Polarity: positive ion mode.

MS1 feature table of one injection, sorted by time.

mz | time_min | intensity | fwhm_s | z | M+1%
145.958 | 12.96 | 2.7e1 | 6 | - | -
125.965 | 12.96 | 1.1e1 | 4 | - | -
213.894 | 12.96 | 7.1e0 | 4 | - | -
394.355 | 12.98 | 1.6e1 | 5 | - | -
185.995 | 12.98 | 1.1e1 | 4 | - | -
284.909 | 12.98 | 1.0e1 | 4 | - | -
186.976 | 12.99 | 4.2e1 | 13 | - | -
113.019 | 12.99 | 2.6e1 | 10 | - | -
165.986 | 12.99 | 1.7e1 | 4 | - | -
284.924 | 12.99 | 1.2e1 | 4 | - | -
338.284 | 13.00 | 1.6e1 | 5 | - | -
614.481 | 13.00 | 7.7e0 | 7 | - | -
100.959 | 13.01 | 7.6e0 | 4 | - | -
101.009 | 13.01 | 1.0e1 | 11 | - | -
286.904 | 13.01 | 8.1e0 | 4 | - | -
137.971 | 13.03 | 1.6e1 | 12 | - | -
158.961 | 13.04 | 2.8e1 | 5 | - | -
128.951 | 13.04 | 1.1e1 | 5 | - | -
241.888 | 13.05 | 3.7e1 | 7 | - | -
243.888 | 13.05 | 3.2e1 | 16 | - | -
163.993 | 13.05 | 8.1e0 | 5 | - | -
101.969 | 13.05 | 7.1e0 | 5 | - | -
101.070 | 13.06 | 1.2e1 | 3 | - | -
100.015 | 13.06 | 2.0e1 | 7 | - | -
165.985 | 13.07 | 1.6e1 | 6 | - | -
256.914 | 13.07 | 1.2e1 | 5 | - | -
531.289 | 13.09 | 7.6e0 | 5 | - | -
102.093 | 13.10 | 7.1e0 | 4 | - | -
113.020 | 13.12 | 2.7e1 | 4 | - | -
178.988 | 13.12 | 1.1e1 | 4 | - | -
137.965 | 13.12 | 9.2e0 | 4 | - | -
100.957 | 13.12 | 9.1e0 | 5 | - | -
110.522 | 13.13 | 8.1e0 | 9 | - | -
241.891 | 13.14 | 2.2e1 | 6 | - | -
142.985 | 13.14 | 1.6e1 | 4 | - | -
144.989 | 13.14 | 1.1e1 | 3 | - | -
117.964 | 13.15 | 1.5e1 | 8 | - | -
284.920 | 13.15 | 1.3e1 | 7 | - | -
130.968 | 13.15 | 1.2e1 | 5 | - | -
340.355 | 13.17 | 1.2e1 | 3 | - | -
424.369 | 13.17 | 1.2e1 | 8 | - | -
165.994 | 13.18 | 1.7e1 | 7 | - | -
140.961 | 13.18 | 1.4e1 | 5 | - | -
241.888 | 13.21 | 2.8e1 | 3 | - | -
284.915 | 13.21 | 1.8e1 | 2 | - | -
165.988 | 13.21 | 1.7e1 | 7 | - | -
101.509 | 13.21 | 1.1e1 | 18 | - | -
112.965 | 13.21 | 7.1e0 | 4 | - | -
113.965 | 13.22 | 3.5e1 | 13 | - | -
159.972 | 13.22 | 7.6e0 | 5 | - | -
142.988 | 13.23 | 1.8e1 | 5 | - | -
140.957 | 13.23 | 1.5e1 | 6 | - | -
101.008 | 13.23 | 1.2e1 | 5 | - | -
145.960 | 13.24 | 2.8e1 | 11 | - | -
313.918 | 13.25 | 8.1e0 | 3 | - | -
246.880 | 13.26 | 7.1e0 | 4 | - | -
140.997 | 13.28 | 3.7e1 | 12 | - | -
100.013 | 13.28 | 2.2e1 | 15 | - | -
114.018 | 13.28 | 1.3e1 | 4 | - | -
142.995 | 13.28 | 2.0e1 | 4 | - | -
112.519 | 13.29 | 3.5e1 | 32 | - | -
101.074 | 13.29 | 1.7e1 | 7 | - | -
215.895 | 13.30 | 1.0e1 | 5 | - | -
435.275 | 13.30 | 8.1e0 | 3 | - | -
243.885 | 13.32 | 3.8e1 | 3 | - | -
101.964 | 13.32 | 7.1e0 | 3 | - | -
113.016 | 13.33 | 3.7e1 | 30 | - | -
313.904 | 13.33 | 1.4e1 | 4 | - | -
185.988 | 13.33 | 9.1e0 | 7 | - | -
102.127 | 13.34 | 8.1e0 | 2 | - | -
153.959 | 13.34 | 8.1e0 | 6 | - | -
158.966 | 13.35 | 3.0e1 | 9 | - | -
245.884 | 13.35 | 2.1e1 | 13 | - | -
100.011 | 13.35 | 1.8e1 | 9 | - | -
154.969 | 13.36 | 1.9e1 | 15 | - | -
156.989 | 13.36 | 1.2e1 | 4 | - | -
156.994 | 13.37 | 1.2e1 | 4 | - | -
124.960 | 13.37 | 7.1e0 | 9 | - | -
141.962 | 13.38 | 5.4e1 | 6 | - | -
144.985 | 13.38 | 1.3e1 | 6 | - | -
102.091 | 13.38 | 1.1e1 | 3 | - | -
487.370 | 13.39 | 1.9e1 | 4 | - | -
243.890 | 13.40 | 4.2e1 | 4 | - | -
186.983 | 13.40 | 3.5e1 | 9 | - | -
145.956 | 13.40 | 3.5e1 | 3 | - | -
149.023 | 13.40 | 7.1e0 | 4 | - | -
113.967 | 13.41 | 2.6e1 | 30 | - | -
223.992 | 13.43 | 1.8e1 | 8 | - | -
114.015 | 13.43 | 1.0e1 | 7 | - | -
115.967 | 13.45 | 4.5e1 | 18 | - | -
337.280 | 13.45 | 2.6e1 | 10 | - | -
158.959 | 13.45 | 2.0e1 | 4 | - | -
141.986 | 13.45 | 3.3e1 | 5 | - | -
241.888 | 13.45 | 2.6e1 | 5 | - | -
165.987 | 13.45 | 1.7e1 | 4 | - | -
313.915 | 13.45 | 1.3e1 | 6 | - | -
108.961 | 13.45 | 1.1e1 | 4 | - | -
241.894 | 13.46 | 2.3e1 | 5 | - | -
117.963 | 13.46 | 2.0e1 | 12 | - | -
482.423 | 13.46 | 1.1e1 | 5 | - | -
137.969 | 13.47 | 1.6e1 | 5 | - | -
286.916 | 13.47 | 1.3e1 | 4 | - | -
491.287 | 13.47 | 8.1e0 | 4 | - | -
138.974 | 13.48 | 9.1e0 | 4 | - | -
102.090 | 13.48 | 7.1e0 | 7 | - | -
243.885 | 13.49 | 5.0e1 | 5 | - | -
158.964 | 13.50 | 2.5e1 | 5 | - | -
101.012 | 13.50 | 1.0e1 | 5 | - | -
124.965 | 13.50 | 9.1e0 | 7 | - | -
526.437 | 13.50 | 1.0e1 | 7 | - | -
241.886 | 13.51 | 3.0e1 | 6 | - | -
394.363 | 13.52 | 9.1e0 | 4 | - | -
110.017 | 13.54 | 2.3e1 | 5 | - | -
100.013 | 13.54 | 2.1e1 | 14 | - | -
101.009 | 13.56 | 1.3e1 | 19 | - | -
447.262 | 13.56 | 5.0e1 | 5 | - | -
270.099 | 13.56 | 2.5e1 | 6 | - | -
537.190 | 13.56 | 1.4e1 | 3 | - | -
536.197 | 13.56 | 1.1e1 | 6 | - | -
153.961 | 13.56 | 8.1e0 | 8 | - | -
102.512 | 13.56 | 7.1e0 | 4 | - | -
284.913 | 13.57 | 1.7e1 | 4 | - | -
312.262 | 13.59 | 3.7e1 | 3 | 1 | 19
337.277 | 13.59 | 2.3e1 | 4 | - | -
165.990 | 13.59 | 2.1e1 | 5 | - | -
509.296 | 13.59 | 9.1e0 | 4 | - | -
113.017 | 13.60 | 4.1e1 | 58 | - | -
142.989 | 13.60 | 1.9e1 | 3 | - | -
125.972 | 13.60 | 1.1e1 | 5 | - | -
184.986 | 13.61 | 5.3e1 | 6 | - | -
483.280 | 13.62 | 2.9e1 | 3 | - | -
145.957 | 13.62 | 2.8e1 | 12 | - | -
505.259 | 13.62 | 2.6e1 | 7 | - | -
243.888 | 13.64 | 4.8e1 | 14 | - | -
178.984 | 13.65 | 7.1e0 | 6 | - | -
142.994 | 13.66 | 2.0e1 | 13 | - | -
790.617 | 13.67 | 1.0e1 | 7 | - | -
302.983 | 13.67 | 2.3e1 | 11 | - | -
137.970 | 13.67 | 1.8e1 | 8 | - | -
313.907 | 13.68 | 7.9e0 | 3 | - | -
284.921 | 13.69 | 2.1e1 | 8 | - | -
154.963 | 13.69 | 1.3e1 | 3 | - | -
685.131 | 13.70 | 8.1e0 | 3 | - | -
241.886 | 13.71 | 2.7e1 | 7 | - | -
377.331 | 13.71 | 1.3e1 | 5 | - | -
447.257 | 13.72 | 4.8e1 | 13 | - | -
128.950 | 13.72 | 1.1e1 | 4 | - | -
186.984 | 13.72 | 3.2e1 | 7 | - | -
117.961 | 13.72 | 1.7e1 | 10 | - | -
448.254 | 13.72 | 1.5e1 | 6 | - | -
702.519 | 13.72 | 7.1e0 | 5 | - | -
223.991 | 13.73 | 2.5e1 | 9 | - | -
114.017 | 13.73 | 1.1e1 | 3 | - | -
417.241 | 13.73 | 1.0e1 | 5 | - | -
141.964 | 13.74 | 4.4e1 | 4 | - | -
539.196 | 13.74 | 3.8e1 | 19 | - | -
243.891 | 13.76 | 4.3e1 | 5 | - | -
483.280 | 13.76 | 2.3e1 | 10 | - | -
158.959 | 13.76 | 1.9e1 | 6 | - | -
245.883 | 13.76 | 1.8e1 | 8 | - | -
154.962 | 13.76 | 1.4e1 | 4 | - | -
137.965 | 13.76 | 1.1e1 | 10 | - | -
290.607 | 13.77 | 1.3e1 | 4 | - | -
399.297 | 13.77 | 1.1e1 | 5 | - | -
291.608 | 13.78 | 9.1e0 | 5 | - | -
304.980 | 13.78 | 1.1e1 | 5 | - | -
556.445 | 13.78 | 9.1e0 | 4 | - | -
512.435 | 13.79 | 9.1e0 | 5 | - | -
100.014 | 13.81 | 2.2e1 | 8 | - | -
541.188 | 13.81 | 2.1e1 | 4 | - | -
468.393 | 13.81 | 1.2e1 | 4 | - | -
751.512 | 13.81 | 1.0e1 | 8 | - | -
186.981 | 13.82 | 4.0e1 | 13 | - | -
182.966 | 13.82 | 3.8e1 | 8 | - | -
165.994 | 13.82 | 1.7e1 | 7 | - | -
505.254 | 13.83 | 2.1e1 | 5 | - | -
286.911 | 13.83 | 1.2e1 | 6 | - | -
156.996 | 13.83 | 1.2e1 | 5 | - | -
443.325 | 13.83 | 1.1e1 | 3 | - | -
540.194 | 13.83 | 1.0e1 | 3 | - | -
417.248 | 13.83 | 1.3e1 | 4 | - | -
101.010 | 13.83 | 1.3e1 | 5 | - | -
304.971 | 13.83 | 7.1e0 | 4 | - | -
223.993 | 13.84 | 1.8e1 | 4 | - | -
429.326 | 13.84 | 1.3e1 | 5 | - | -
141.986 | 13.85 | 4.4e1 | 6 | - | -
141.959 | 13.86 | 4.1e1 | 8 | - | -
154.995 | 13.86 | 8.1e0 | 4 | - | -
639.140 | 13.86 | 7.2e0 | 4 | - | -
100.010 | 13.87 | 2.0e1 | 3 | - | -
167.990 | 13.88 | 9.1e0 | 5 | - | -
337.270 | 13.89 | 1.3e1 | 4 | - | -
429.320 | 13.89 | 1.0e1 | 4 | - | -
319.285 | 13.89 | 7.1e0 | 3 | - | -
311.266 | 13.90 | 4.4e1 | 4 | - | -
100.954 | 13.91 | 1.3e1 | 2 | - | -
137.968 | 13.91 | 9.1e0 | 2 | - | -
243.887 | 13.92 | 5.4e1 | 9 | - | -
100.014 | 13.92 | 2.1e1 | 14 | - | -
138.984 | 13.92 | 8.1e0 | 6 | - | -
